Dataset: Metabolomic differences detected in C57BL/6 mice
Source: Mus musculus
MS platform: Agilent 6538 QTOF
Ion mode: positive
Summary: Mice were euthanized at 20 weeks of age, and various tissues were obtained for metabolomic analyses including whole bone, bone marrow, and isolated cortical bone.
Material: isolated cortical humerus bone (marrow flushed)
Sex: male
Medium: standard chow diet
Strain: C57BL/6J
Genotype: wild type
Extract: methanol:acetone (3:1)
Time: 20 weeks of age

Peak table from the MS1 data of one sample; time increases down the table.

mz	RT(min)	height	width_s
256.957	0.48	3.3e3	33
200.945	0.48	1.7e3	15
163.130	0.48	1.6e3	26
259.108	0.48	1.5e3	25
118.120	0.51	5.7e3	41
255.054	0.51	3.5e3	39
252.965	0.51	2.2e3	31
215.124	0.51	2.1e3	11
158.013	0.51	1.4e3	22
184.977	0.53	8.0e3	40
267.113	0.53	1.6e3	20
214.136	0.55	5.9e3	41
305.154	0.55	4.1e3	43
164.139	0.55	3.3e3	41
355.141	0.55	2.0e3	41
262.129	0.55	1.6e3	41
189.044	0.55	1.4e3	14
146.978	0.57	2.1e3	42
241.039	0.57	1.9e3	40
104.958	0.60	2.4e3	41
269.991	0.60	2.0e3	12
203.061	0.60	1.9e3	18
296.091	0.60	1.5e3	14
240.171	0.60	1.5e3	20
355.279	0.60	1.5e3	31
337.097	0.60	1.3e3	29
217.097	0.62	7.7e3	44
369.258	0.62	1.6e3	19
217.103	0.64	6.9e3	14
144.977	0.64	4.5e3	39
126.973	0.64	1.5e3	12
198.125	0.66	2.6e3	43
349.176	0.66	1.6e3	40
213.144	0.66	1.3e3	11
273.160	0.66	1.3e3	25
108.903	0.66	1.2e3	12
233.072	0.69	2.3e3	40
288.150	0.69	2.2e3	40
215.119	0.69	1.6e3	11
260.044	0.69	1.5e3	14
333.144	0.69	1.2e3	19
295.087	0.71	6.6e3	40
161.013	0.71	3.7e3	26
297.164	0.71	1.3e3	34
277.095	0.71	1.2e3	18
231.053	0.73	4.4e3	39
190.039	0.73	2.4e3	19
274.058	0.73	2.1e3	41
389.243	0.73	1.9e3	40
165.009	0.73	1.3e3	38
240.171	0.73	1.2e3	7
226.152	0.76	7.0e3	45
189.010	0.76	1.8e3	14
192.155	0.76	1.8e3	15
507.324	0.76	1.2e3	33
727.270	0.80	2.5e3	8
174.143	0.80	1.2e3	41
737.539	0.82	8.0e3	5
705.573	0.82	2.4e3	5
736.529	0.85	5.2e3	10
497.409	0.85	2.6e3	7
685.432	0.87	7.6e3	8
470.284	0.87	6.9e3	5
443.254	0.87	4.2e3	5
585.462	0.87	3.3e3	5
288.156	0.87	2.7e3	7
383.065	0.87	2.5e3	7
421.310	0.89	5.1e3	5
403.241	0.89	4.6e3	5
456.324	0.89	2.0e3	5
326.373	0.91	6.1e3	5
623.369	0.91	5.0e3	7
357.195	0.91	3.1e3	8
853.567	1.01	7.8e3	7
645.486	1.01	7.7e3	8
416.328	1.01	7.7e3	7
212.140	1.01	7.4e3	5
315.174	1.01	7.4e3	5
829.483	1.01	7.3e3	8
277.210	1.01	6.8e3	7
555.306	1.01	6.8e3	14
419.271	1.01	6.5e3	5
295.111	1.01	6.1e3	8
403.227	1.01	6.1e3	5
105.068	1.01	5.6e3	8
484.379	1.01	5.5e3	7
176.141	1.01	5.4e3	7
536.278	1.01	5.1e3	11
384.305	1.01	5.1e3	4
129.051	1.01	4.6e3	4
661.480	1.01	4.1e3	10
716.543	1.03	7.6e3	33
133.060	1.03	7.0e3	7
572.433	1.03	6.9e3	7
167.152	1.03	6.9e3	4
691.454	1.03	6.8e3	10
919.374	1.03	6.8e3	5
164.139	1.03	6.4e3	7
528.398	1.03	5.7e3	15
128.140	1.03	5.5e3	8
730.557	1.03	5.2e3	38
700.547	1.03	4.7e3	8
674.495	1.03	4.5e3	14
859.489	1.05	6.6e3	15
357.143	1.05	6.4e3	7
301.122	1.05	6.3e3	5
305.130	1.05	5.0e3	7
385.171	1.05	5.0e3	7
106.062	1.05	5.0e3	10
788.456	1.05	3.5e3	19
509.276	1.10	6.6e3	8
314.237	1.10	4.6e3	5
242.136	1.10	3.1e3	8
573.157	1.12	4.4e3	11
368.223	1.12	4.3e3	7
849.411	1.12	3.4e3	7
340.227	1.14	6.9e3	10
740.526	1.14	3.5e3	11
646.476	1.16	2.2e3	12
172.130	1.19	6.6e3	25
568.471	1.19	2.6e3	8
541.445	1.19	2.2e3	7
628.485	1.21	6.2e3	8
768.525	1.21	3.6e3	15
703.237	1.21	3.5e3	16
600.332	1.21	3.4e3	11
882.569	1.21	2.4e3	5
513.413	1.21	2.4e3	8
193.024	1.21	2.1e3	20
259.108	1.23	4.6e3	27
746.548	1.23	3.1e3	25
611.349	1.23	2.7e3	11
598.476	1.25	7.5e3	12
606.217	1.25	5.1e3	15
168.097	1.25	4.2e3	26
502.276	1.25	3.8e3	23
612.493	1.25	3.7e3	14
784.554	1.25	2.8e3	8
640.407	1.28	7.6e3	15
117.109	1.28	6.4e3	23
570.454	1.28	4.6e3	7
232.149	1.28	4.4e3	11
528.406	1.28	3.3e3	12
458.250	1.28	2.8e3	16
557.439	1.28	2.6e3	5
490.160	1.28	2.3e3	22
265.076	1.30	8.0e3	25
760.572	1.30	4.3e3	25
774.582	1.30	4.2e3	26
585.470	1.30	3.6e3	11
704.511	1.30	3.3e3	35
818.611	1.30	3.2e3	19
335.159	1.30	3.1e3	15
580.365	1.30	2.2e3	7
630.465	1.30	2.2e3	14
310.218	1.32	7.3e3	10
635.260	1.32	6.8e3	16
474.252	1.32	6.5e3	12
655.376	1.32	5.6e3	12
621.538	1.32	5.2e3	7
130.120	1.32	4.5e3	19
485.175	1.32	4.4e3	10
651.251	1.32	3.7e3	10
675.326	1.32	3.6e3	14
656.525	1.32	3.6e3	14
636.444	1.32	3.3e3	7
731.563	1.32	2.4e3	27
360.239	1.35	6.7e3	11
253.158	1.35	4.9e3	14
113.031	1.35	4.5e3	11
485.168	1.35	4.3e3	14
621.269	1.35	3.1e3	16
926.595	1.35	3.0e3	14
572.425	1.35	2.9e3	18
546.303	1.35	2.7e3	12
812.553	1.35	2.5e3	8
674.495	1.35	2.4e3	10
238.138	1.35	2.2e3	10
744.573	1.35	1.8e3	18
852.591	1.37	5.0e3	23
831.477	1.37	4.6e3	37
139.100	1.37	4.2e3	7
601.466	1.37	3.3e3	11
110.056	1.37	3.2e3	25
379.080	1.37	2.9e3	18
700.547	1.37	2.8e3	16
268.057	1.37	2.7e3	14
705.573	1.37	2.5e3	12
536.334	1.37	2.4e3	10
315.137	1.37	2.4e3	7
162.008	1.37	2.0e3	18
206.035	1.39	2.6e3	16
458.071	1.39	2.5e3	11
260.122	1.39	2.3e3	16
190.140	1.39	2.1e3	23
121.037	1.41	7.3e3	19
472.149	1.41	7.3e3	25
688.385	1.41	6.6e3	10
297.086	1.41	6.1e3	19
328.230	1.41	6.0e3	20
